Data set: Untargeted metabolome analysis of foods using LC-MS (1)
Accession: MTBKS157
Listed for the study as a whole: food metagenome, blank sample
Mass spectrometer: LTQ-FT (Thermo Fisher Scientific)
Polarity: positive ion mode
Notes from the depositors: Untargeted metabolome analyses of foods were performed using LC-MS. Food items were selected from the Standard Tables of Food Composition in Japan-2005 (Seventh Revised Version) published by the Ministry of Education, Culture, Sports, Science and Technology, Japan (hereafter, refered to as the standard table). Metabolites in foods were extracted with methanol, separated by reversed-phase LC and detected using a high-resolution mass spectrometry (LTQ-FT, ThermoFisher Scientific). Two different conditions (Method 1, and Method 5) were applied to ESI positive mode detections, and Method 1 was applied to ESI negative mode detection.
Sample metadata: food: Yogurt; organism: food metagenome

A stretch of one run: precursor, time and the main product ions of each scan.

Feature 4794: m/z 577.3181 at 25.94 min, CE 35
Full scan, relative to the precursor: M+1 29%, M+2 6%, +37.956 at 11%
371.180=6
389.125=4
424.188=23
432.307=7
442.250=44
460.201=100
523.263=5
541.279=17
559.298=21

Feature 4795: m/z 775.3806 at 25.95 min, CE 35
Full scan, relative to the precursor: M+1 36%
490.295=6
513.239=6
523.267=18
531.411=7
541.289=93
559.302=100
561.372=16
757.426=11

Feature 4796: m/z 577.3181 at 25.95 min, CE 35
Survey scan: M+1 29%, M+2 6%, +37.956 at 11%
371.200=5
424.193=21
425.232=7
432.206=6
442.188=42
443.243=10
460.238=100
461.319=19
541.299=15
542.369=5
559.311=19
560.393=5

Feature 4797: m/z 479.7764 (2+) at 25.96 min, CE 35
281.260=11
282.221=6
299.289=13
380.342=6
400.460=4
471.513=18
660.474=100
661.596=30
759.523=15
760.499=5
830.573=26
831.670=10

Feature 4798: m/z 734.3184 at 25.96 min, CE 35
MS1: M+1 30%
346.123=8
358.185=13
441.244=6
457.216=16
475.184=18
504.207=8
552.180=10
560.366=18
570.293=68
588.292=100
716.306=13
717.113=6

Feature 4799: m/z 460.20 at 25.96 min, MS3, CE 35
272.201=9
406.280=4
424.212=51
432.263=8
442.158=100

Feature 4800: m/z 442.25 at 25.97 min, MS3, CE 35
254.184=5
272.209=10
325.270=6
343.080=31
396.646=8
397.348=4
406.223=27
407.190=11
414.127=6
424.182=100
425.233=21

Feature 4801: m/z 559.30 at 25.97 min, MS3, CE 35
523.307=9
531.349=4
541.316=100

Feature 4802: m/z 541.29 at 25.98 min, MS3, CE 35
327.132=4
345.162=9
355.184=5
412.388=4
452.215=11
470.350=7
495.288=12
497.439=5
505.282=13
506.363=4
513.316=34
523.264=100
524.112=4

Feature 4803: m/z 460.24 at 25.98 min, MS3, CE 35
272.176=6
343.150=5
361.208=9
414.307=5
424.227=54
432.207=8
442.181=100

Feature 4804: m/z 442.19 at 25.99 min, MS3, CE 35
254.131=6
272.000=9
325.171=5
341.117=4
343.031=32
395.955=5
397.130=11
406.227=24
407.282=17
413.998=6
424.159=100
425.354=26

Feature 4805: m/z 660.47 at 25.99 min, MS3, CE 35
226.240=15
244.334=14
313.255=16
340.263=24
348.819=12
383.256=99
400.323=56
401.382=14
486.434=14
504.345=13
626.372=17
642.401=33
643.490=100
644.496=21
